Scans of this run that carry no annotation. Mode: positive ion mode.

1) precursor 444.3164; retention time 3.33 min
103.0396=240
103.0762=150
103.0914=100
117.0917=171
133.0897=397
147.0988=130
177.1105=109
199.1261=91
239.1307=87
243.1528=173
307.2145=109
325.2215=97
427.2929=999
428.2534=95
428.2949=149
429.2618=95
442.2097=132
444.3187=219

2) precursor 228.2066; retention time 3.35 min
84.9750=422
111.0471=320
127.1507=354
141.9627=320
153.0934=456
183.1492=999
184.0027=92
226.0797=150

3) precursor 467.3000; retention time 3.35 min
89.0612=629
124.0866=127
133.0864=999
135.0911=103
155.0981=118
177.1134=540
217.1034=159
221.1387=180
243.1547=166
263.1557=107
266.1651=110
273.0160=116
450.2887=178
450.7806=103
458.7913=628
459.7758=181
461.2619=408
461.7707=128

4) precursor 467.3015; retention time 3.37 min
87.0424=335
89.0642=279
103.0392=304
133.0861=851
177.1123=713
216.1217=342
221.1137=311
231.1297=314
235.1062=307
265.1639=441
271.1731=300
274.1342=297
410.1129=290
423.1491=321
458.7806=999
459.2893=434
461.2568=572
465.2261=342

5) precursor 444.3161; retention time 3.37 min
103.0754=241
132.0717=155
133.0843=202
145.0495=134
147.1084=259
177.1160=157
193.0212=137
193.0515=248
193.0701=210
248.9140=185
326.9819=159
351.2357=132
361.2148=137
423.9314=251
425.2788=130
427.2910=999
428.2907=239
444.3141=819

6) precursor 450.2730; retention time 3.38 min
133.0894=999
136.0756=338
194.0498=369
199.1431=374
211.1149=353
223.1387=456
226.8829=358
229.2197=405
233.0203=318
258.1667=343
271.0885=358
271.1115=492
288.0602=328
316.9408=379
352.2054=338
432.1961=609
447.2326=358
450.2693=799

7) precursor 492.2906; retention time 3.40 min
89.0613=120
133.0867=329
177.1118=198
193.0498=999
194.0549=154
221.1379=97
237.0742=354
254.1432=90
255.2331=59
265.1646=89
281.1049=63
472.3064=105
475.2169=717
476.2182=155
483.2776=165
483.7653=61
490.7323=70
492.2908=190

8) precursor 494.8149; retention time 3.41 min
89.0622=57
133.0845=203
135.0894=51
177.1145=138
193.0488=548
194.0566=81
235.1108=55
237.0780=223
238.0780=133
325.1291=91
371.1394=50
371.2262=50
457.2091=57
475.2122=154
476.2242=163
492.2556=84
493.2536=104
493.2990=999

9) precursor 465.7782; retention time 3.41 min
133.0841=131
174.1070=152
205.0494=103
229.0497=107
247.1110=137
291.0872=79
304.1036=148
321.9700=163
342.9746=152
373.2161=191
397.2375=114
405.2469=296
411.2332=97
417.2224=133
457.2225=99
463.2517=999
463.4325=103
464.2582=388

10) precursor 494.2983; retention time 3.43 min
89.0592=335
103.0404=182
131.0715=121
133.0861=999
134.0911=102
175.0951=113
177.1118=680
193.0507=810
199.1254=375
221.1390=555
237.0722=214
239.1478=142
243.1480=139
475.2242=209
476.2148=111
487.7912=163
492.2837=118
494.2956=499

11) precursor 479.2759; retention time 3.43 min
103.0395=477
133.0857=999
162.0884=367
175.0962=239
177.1253=483
191.1267=319
203.1555=332
223.1443=313
236.9558=229
245.0446=316
312.1848=232
350.7296=297
362.8745=229
382.1865=416
394.2198=367
394.7717=425
415.2300=255
477.2308=264

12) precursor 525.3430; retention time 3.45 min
89.0595=299
91.0670=361
103.0430=520
103.0698=483
133.0851=269
177.1090=332
282.1153=354
311.0695=435
333.0672=365
365.1497=413
369.0291=258
456.2178=306
465.0657=339
465.1494=291
471.1586=265
517.3329=350
522.2859=638
523.2770=999

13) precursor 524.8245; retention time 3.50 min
87.0430=462
103.0394=999
103.0757=270
117.0874=387
131.0685=298
133.0846=674
147.0669=270
177.1115=544
199.1316=554
205.1245=400
221.1406=298
229.1279=332
283.1508=287
291.2158=294
313.1341=339
319.1714=280
354.2137=397
385.2323=287

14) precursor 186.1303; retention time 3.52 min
75.0266=277
106.8538=37
114.9592=37
145.1037=488
156.9696=234
163.1153=999
163.1417=145
164.1159=136
167.1111=350
169.0851=188
186.1283=513

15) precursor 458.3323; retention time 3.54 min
103.0778=152
115.0731=130
147.1175=152
161.1163=188
191.1270=159
197.0459=174
205.1390=127
209.1344=130
219.1610=265
330.0854=159
341.0318=139
383.2568=213
415.3022=152
441.3026=980
442.3088=274
456.3099=331
456.7902=194
458.3294=999

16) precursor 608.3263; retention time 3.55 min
117.9985=200
201.1191=258
237.0805=361
239.1257=293
246.0292=213
265.1779=284
286.8529=258
329.0324=226
354.2157=206
363.1504=242
479.2154=219
527.3314=239
547.2739=219
574.2182=187
585.2858=190
605.3813=261
605.4300=815
608.3245=999

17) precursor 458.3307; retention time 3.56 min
103.0750=399
133.0856=184
147.1038=190
161.1243=288
177.1089=155
219.1664=171
227.9786=130
265.9861=198
315.1920=163
358.8088=171
365.2577=132
411.2581=132
424.0624=140
441.3086=999
442.3067=263
442.3238=295
456.2535=151
458.3344=723

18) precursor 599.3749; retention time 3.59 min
115.0514=308
133.0860=999
177.1204=401
221.1488=360
243.1203=397
279.1477=375
298.2014=390
333.1155=364
344.2422=368
415.2103=312
440.2418=312
582.8468=409
590.8634=501
591.3722=453
593.3539=661
596.2938=494
597.8716=542
599.3746=342

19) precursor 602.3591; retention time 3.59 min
89.0613=611
90.0660=213
103.0426=213
133.0865=999
175.1034=275
177.1156=638
199.1184=246
221.1366=281
249.1404=184
279.1592=182
365.0785=178
397.2433=244
435.2147=206
435.2476=190
550.7473=206
591.3677=281
599.2380=268
602.3652=173

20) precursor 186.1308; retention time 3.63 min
114.0920=41
127.0950=210
128.0986=98
132.1525=28
132.9845=122
144.0933=33
144.1221=63
145.1030=254
145.9280=126
145.9506=99
163.1152=999
164.1448=133
165.1158=38
186.1268=649

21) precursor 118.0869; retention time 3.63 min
118.0868=999

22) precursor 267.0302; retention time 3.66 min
88.0493=999
97.1039=999
119.0836=852
184.8383=411
231.1412=539
237.0924=529
239.8755=108
247.2361=402
251.1561=450
265.1092=558

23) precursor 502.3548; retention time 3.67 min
103.0679=143
129.0577=130
131.0751=120
147.1035=168
189.1117=127
191.1273=191
205.1466=119
229.1012=117
321.2191=152
327.2039=122
364.8329=125
373.0353=162
441.0943=160
467.3136=163
485.3356=588
486.3613=247
500.3396=196
502.3621=999

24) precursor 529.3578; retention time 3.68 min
147.1030=999
177.1125=264
191.1279=300
204.1301=208
205.1480=266
219.1625=271
243.1572=187
251.1640=221
289.2019=224
307.1783=198
351.2340=190
369.2604=174
395.2822=227
485.3299=208
496.2928=258
526.3956=419
527.1795=195
529.3616=285

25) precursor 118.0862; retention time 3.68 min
117.1033=264
118.0362=219
118.0865=999

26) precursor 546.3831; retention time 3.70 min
133.0887=135
147.1009=149
191.1261=74
223.1485=73
228.1210=103
243.1571=70
254.1483=107
296.2111=70
370.0861=72
430.0942=70
529.3138=132
529.3601=443
530.3552=72
531.3586=108
544.2695=81
544.3638=131
544.5562=103
546.3855=999

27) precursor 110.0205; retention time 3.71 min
77.9994=220
81.9435=226
98.0159=283
99.0124=337
110.0230=999

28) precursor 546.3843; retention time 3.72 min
103.0759=298
124.0841=180
133.0821=170
191.1238=279
205.1068=152
221.1371=190
231.0654=148
235.1712=147
383.2712=157
413.2686=152
483.9998=147
523.9965=157
529.3663=788
530.3785=206
531.3174=155
533.3134=152
544.3651=200
546.3858=999

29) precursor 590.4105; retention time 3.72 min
91.0656=75
133.0835=241
139.1098=102
147.1022=183
191.1279=115
237.0016=84
303.2022=93
318.1592=86
355.6723=82
365.2709=93
383.2120=108
386.0135=76
539.9930=77
573.3379=77
573.3788=383
588.3858=82
588.4199=148
590.4103=999

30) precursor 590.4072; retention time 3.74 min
103.0774=155
133.0836=55
147.1027=199
175.0994=71
177.1156=58
189.1128=56
205.1520=61
263.1485=56
395.2601=74
453.2969=68
456.7017=67
471.2993=52
573.3795=384
574.3785=207
577.3218=66
588.2904=64
588.3913=78
590.4111=999

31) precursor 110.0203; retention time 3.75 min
87.5073=330
89.5097=370
89.6820=112
98.5140=999
110.0189=326

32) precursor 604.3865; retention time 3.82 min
103.0404=195
103.0758=244
145.0880=231
203.1287=242
233.0673=198
269.0302=185
319.0372=190
361.1634=225
443.1410=171
480.2218=206
489.0068=190
566.2632=171
570.3530=176
571.4999=320
587.3786=193
589.3672=233
591.3506=239
604.3804=999

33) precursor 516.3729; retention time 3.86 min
89.0526=101
103.0766=98
145.1019=77
147.1040=101
161.1171=118
164.9193=93
177.0809=86
205.1036=78
219.1565=93
220.8874=92
319.2162=81
395.1229=78
401.0065=101
423.1330=79
499.3382=271
499.3709=186
514.3535=98
516.3721=999

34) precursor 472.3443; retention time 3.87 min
113.0632=269
115.0735=290
117.0538=269
117.0917=269
117.1091=359
121.0369=281
133.0860=785
162.1051=275
175.1378=257
177.1119=410
191.2268=317
193.0521=290
230.1205=284
243.0807=238
252.0518=332
331.2025=245
455.3260=999
466.7445=260

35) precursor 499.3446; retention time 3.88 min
89.0621=160
129.0507=205
131.0735=181
151.0559=156
161.1329=185
162.1281=199
175.0490=166
188.1188=164
193.0499=999
194.0533=168
195.0618=187
196.0549=178
240.0951=185
325.2282=154
392.1458=185
414.7264=168
484.4698=162
491.7433=217

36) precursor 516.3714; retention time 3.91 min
133.0860=559
193.0300=288
205.1367=278
205.1497=311
220.1687=230
223.1522=329
231.1678=325
276.1587=447
292.2220=339
381.2458=247
415.1603=406
441.2569=244
449.2365=244
497.7760=250
499.3464=562
513.2834=271
514.3438=711
516.3751=999

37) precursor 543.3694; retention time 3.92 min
117.0887=212
133.0890=295
147.1052=320
157.1222=237
161.1165=627
177.1430=252
191.1202=240
205.1445=999
215.0418=270
228.1115=237
249.1850=246
261.1315=246
265.1582=341
307.2075=209
321.2249=310
339.2388=283
402.1645=304
485.3251=307

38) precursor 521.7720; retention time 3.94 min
193.0507=999
228.0927=237
237.0722=886
238.0806=439
278.8716=237
281.1004=424
306.1402=280
327.1608=280
342.6982=262
382.3658=227
392.1984=242
394.6947=232
411.1395=250
498.0983=237
510.7971=242
514.7736=285
519.3026=447
521.7709=509

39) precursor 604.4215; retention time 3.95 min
103.0762=131
133.0858=147
147.1021=94
161.1167=59
177.1127=136
199.1294=61
203.1259=60
291.0661=61
365.2603=72
401.9007=65
439.0909=74
485.3189=67
581.9185=65
582.0566=95
587.4030=343
588.4002=92
602.4049=90
604.4265=999

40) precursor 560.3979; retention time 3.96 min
117.0546=282
132.0739=282
147.1028=279
197.1315=232
233.1366=232
235.1562=276
246.9956=293
249.1718=505
263.1830=247
283.1727=299
356.8220=273
538.6123=250
541.3310=259
543.3702=590
545.3801=285
557.2394=273
558.3772=935
560.4036=999

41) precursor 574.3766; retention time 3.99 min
89.0589=231
93.0720=170
117.0622=174
189.1126=257
247.1573=183
249.0356=197
277.0981=192
277.1670=341
295.1621=160
313.2077=190
371.1855=222
388.2093=213
538.2573=167
541.3011=172
557.3606=266
567.2646=236
570.2994=204
574.3785=999

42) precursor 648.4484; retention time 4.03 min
101.0682=101
133.0878=246
147.0957=117
205.0874=121
228.1307=187
241.1941=114
250.1161=110
357.0793=109
379.0518=121
404.2489=101
426.0865=121
501.2667=119
613.0226=110
631.4114=107
632.4232=125
646.3605=138
646.4032=178
648.4543=999

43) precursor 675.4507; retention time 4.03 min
102.0677=719
117.0893=770
133.0838=796
147.1012=889
177.1114=669
193.0553=965
203.1249=576
205.1394=584
228.1184=652
237.0832=711
289.1025=838
318.1808=610
361.2026=559
363.2414=669
455.2802=550
459.0620=626
466.1111=686
630.1603=999

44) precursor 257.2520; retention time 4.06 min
85.8949=173
166.9346=192
212.2016=999
221.1622=518
241.1995=605

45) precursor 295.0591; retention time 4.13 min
121.0530=98
125.8918=25
225.9433=98
237.1496=134
241.0686=68
248.0786=99
259.2083=95
260.2032=81
280.1893=80
295.0606=999

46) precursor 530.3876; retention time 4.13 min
99.0767=289
133.0889=259
161.1144=242
172.1171=281
187.1488=173
188.1241=228
194.0499=206
210.9679=253
221.1425=270
228.1214=245
256.1210=371
263.1844=212
309.2026=184
471.0533=171
513.2117=226
513.3566=512
528.2851=231
530.3799=999

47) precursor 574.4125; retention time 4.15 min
101.0600=269
103.0389=220
103.0756=282
149.0947=235
155.1068=275
161.1113=235
205.1443=241
237.0749=220
246.7991=277
275.0730=238
290.1732=214
331.1643=410
355.1940=225
486.8999=259
557.4001=481
558.3757=358
571.8442=264
574.4192=999

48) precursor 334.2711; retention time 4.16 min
95.0800=270
133.1023=243
178.0955=339
180.1180=250
208.0333=243
242.2124=339
253.2024=263
257.1468=236
271.2007=270
279.0744=246
281.2086=356
290.2059=236
299.2043=356
315.1975=602
317.1926=233
317.2117=304
319.2783=263
334.2753=999

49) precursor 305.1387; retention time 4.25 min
81.0694=169
93.0715=99
171.1189=159
174.1362=130
177.0520=107
187.1469=130
203.0695=205
205.0705=89
215.1510=94
219.0843=122
219.1311=136
229.1248=107
246.0926=135
259.1363=102
259.2333=104
303.2005=180
303.2325=122
305.1382=999

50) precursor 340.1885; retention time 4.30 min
113.0595=68
187.1157=56
232.1758=147
240.2043=75
245.1584=71
255.2122=92
270.0951=51
274.1956=61
279.1877=128
280.1837=75
296.2002=93
299.0408=55
299.1626=999
299.2040=75
300.1823=81
303.1994=118
322.2047=56
340.1867=211

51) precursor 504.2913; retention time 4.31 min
167.0645=77
193.0496=176
195.0659=86
224.1300=92
226.1012=165
228.1214=999
228.1579=134
229.1322=89
271.1368=108
320.1567=77
335.1336=116
469.2755=154
470.2931=112
471.2824=76
479.1515=71
485.2913=105
487.3365=88
502.2539=73

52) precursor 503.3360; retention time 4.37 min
117.0895=86
165.0681=92
171.1155=73
193.0608=67
201.1259=70
211.1463=76
221.1404=91
242.1338=92
281.1064=87
309.1527=70
311.0081=68
372.9591=75
426.1342=74
449.3012=138
466.2463=75
469.2624=79
501.2734=115
503.3429=999

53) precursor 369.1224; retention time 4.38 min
101.0566=303
147.1191=272
191.0954=288
213.1264=309
241.1942=306
259.1227=993
260.1023=309
260.1196=254
263.1622=291
287.2040=354
303.1945=251
305.0697=999
305.2069=297
306.0731=766
323.0828=572
327.1895=254
330.9211=257
335.1826=321

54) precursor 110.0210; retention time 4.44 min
77.9997=938
110.0171=999

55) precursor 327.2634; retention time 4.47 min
95.0858=233
101.0760=182
104.9636=100
140.0822=194
160.9634=168
189.0499=198
225.1653=184
247.2157=190
251.1022=80
257.9327=55
258.2362=84
271.9844=86
279.1913=198
293.1530=63
293.2236=121
310.1815=157
311.1655=104
327.2679=999

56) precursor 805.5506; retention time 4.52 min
226.2177=960
227.2185=297
263.1473=136
270.2429=999
287.2741=183
347.2138=158
357.1921=139
399.1909=222
403.2024=150
403.2791=673
405.1973=163
460.2477=161
471.2716=147
495.7835=141
525.2678=136
582.2522=136
675.3583=150
766.4473=147

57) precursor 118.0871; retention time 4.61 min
117.0656=162
118.0856=999
118.1115=160

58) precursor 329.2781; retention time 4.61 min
84.0806=235
107.0833=207
155.9953=232
214.0976=175
219.0952=175
226.2109=614
233.9961=215
234.1141=235
241.2316=235
266.2444=464
282.3417=342
283.8485=164
284.1762=204
311.2749=317
312.2627=209
313.1857=309
327.2061=376
329.2761=999

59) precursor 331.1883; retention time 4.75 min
98.0996=160
112.9716=155
145.0941=226
158.0705=169
163.0766=157
169.0994=178
173.0936=185
187.1126=192
195.1164=376
215.1003=169
225.2025=212
229.1250=180
235.1686=230
255.1737=240
285.1734=283
296.1796=187
315.1974=472
331.1850=999

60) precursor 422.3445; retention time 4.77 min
101.0745=22
130.0889=34
133.1088=25
141.0903=18
142.0574=18
162.1078=17
179.1138=18
210.2205=26
254.1666=23
286.2731=113
287.2777=55
301.2195=18
330.2960=77
357.2141=17
387.2602=17
405.3406=17
420.3450=23
422.3472=999

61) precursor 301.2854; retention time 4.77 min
123.1171=205
148.1299=194
151.0800=249
171.1190=214
183.1190=216
183.1741=175
201.1560=233
217.0852=178
217.1337=208
223.2560=181
239.1016=172
239.1856=197
240.2309=999
243.1688=238
243.8684=197
255.2163=520
262.0478=183
299.2043=263

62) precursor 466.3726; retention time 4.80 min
105.0888=30
133.0849=46
176.1261=37
216.1313=61
226.2474=30
287.2773=36
298.1814=37
330.3000=200
331.3075=71
413.2693=34
418.3525=29
423.1478=34
425.1289=35
429.2905=31
463.2274=53
464.3323=36
464.3824=39
466.3757=999

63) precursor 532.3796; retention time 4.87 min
133.0866=100
153.0613=105
156.0758=91
177.1055=121
193.0470=118
206.0578=160
215.0685=121
243.1195=226
262.1142=96
272.1531=141
364.1964=407
365.1985=177
401.3159=137
444.3095=105
445.3448=87
471.6838=125
530.8625=92
532.3766=999

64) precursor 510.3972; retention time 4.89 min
133.1160=38
179.1312=41
220.1507=51
226.2562=57
286.2732=154
300.1772=36
303.2334=42
323.1663=57
327.1931=62
373.1659=55
462.3735=65
472.3650=41
492.2409=42
507.8382=56
508.3293=93
508.3843=84
508.4283=81
510.3992=999

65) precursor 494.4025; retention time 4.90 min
148.1093=744
229.1355=813
241.1562=597
243.1492=881
256.1682=979
256.2654=675
264.1773=637
275.2050=656
293.1913=578
311.2592=637
343.2081=822
344.3217=764
361.0957=675
427.2017=627
432.3681=999
475.2677=744
478.3305=568
491.2690=686

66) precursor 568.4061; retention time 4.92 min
89.0608=126
149.0246=115
186.0933=85
201.1147=133
217.1001=85
230.1506=97
235.0835=83
289.2202=130
292.8888=102
301.2168=86
374.3237=135
405.3099=86
432.3250=82
477.0764=112
512.3979=116
564.8484=108
565.3217=153
568.4037=999

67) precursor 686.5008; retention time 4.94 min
144.0730=18
226.2505=37
237.0792=18
243.1588=16
330.3007=17
354.2254=28
371.1516=22
373.2020=31
374.3295=46
418.3584=19
506.4019=81
508.4205=24
550.4253=57
551.4561=18
594.4487=18
595.4621=21
684.5212=69
686.5046=999

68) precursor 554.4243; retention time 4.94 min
81.0690=95
87.0787=80
103.0782=113
133.0853=194
187.0327=72
249.1784=83
270.0806=88
308.1895=80
342.0458=82
402.9522=117
456.2812=84
469.3004=86
493.2982=73
506.5285=122
531.2474=87
551.3118=78
552.4008=159
554.4236=999

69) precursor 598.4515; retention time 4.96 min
133.0806=94
177.1170=96
270.0370=105
289.1283=83
311.1247=101
344.3135=70
347.1878=114
355.2642=171
359.7586=72
359.7807=73
397.2409=79
409.2490=74
409.9398=84
426.2523=89
465.7219=108
549.3259=83
595.3037=76
598.4548=999

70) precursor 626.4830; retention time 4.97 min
85.0674=142
89.0723=131
158.1052=120
190.1179=114
212.2414=104
234.1866=151
240.2649=104
249.1762=111
300.0106=134
388.3298=189
476.3986=115
500.5517=151
545.0762=120
623.0285=178
623.3879=178
624.3511=121
624.3950=158
626.4846=999

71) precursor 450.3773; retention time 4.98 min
109.1004=31
151.1479=31
156.0927=30
159.1139=31
187.1454=34
201.1651=61
212.2375=355
213.2471=62
214.2438=29
215.1838=29
238.2124=35
245.1539=31
261.1875=34
294.1378=31
342.2997=29
407.3333=35
448.2055=26
450.3788=999

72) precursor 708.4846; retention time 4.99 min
83.0890=240
99.1165=213
133.0884=218
177.1123=213
276.1424=252
333.1709=301
352.1544=225
365.1108=238
375.2153=708
442.3156=269
444.3318=287
463.0755=242
488.3567=240
540.2962=365
541.2983=458
682.0634=240
706.4817=529
708.4908=999

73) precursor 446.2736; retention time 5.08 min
159.1373=43
177.1095=41
193.0479=119
193.9184=61
199.0677=42
207.1734=46
322.2528=42
342.0750=51
355.1519=45
384.1102=42
385.0910=240
398.1221=37
405.1106=60
409.1396=45
429.1161=999
430.1269=150
443.7532=37
446.2772=134

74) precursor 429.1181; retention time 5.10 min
132.0751=158
133.0868=123
175.0985=103
189.0890=116
193.0527=322
201.1673=109
254.2457=260
274.8193=112
308.9800=102
341.0666=265
341.1277=180
342.0758=107
364.1459=318
371.1822=109
385.0874=271
387.1594=180
405.2399=112
429.1164=999

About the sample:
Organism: Homo sapiens
Acquired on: maXis
Preparation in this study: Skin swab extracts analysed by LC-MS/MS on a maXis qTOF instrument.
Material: skin swab extract
Data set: skin swabs
Keywords: skin swabs, lesions
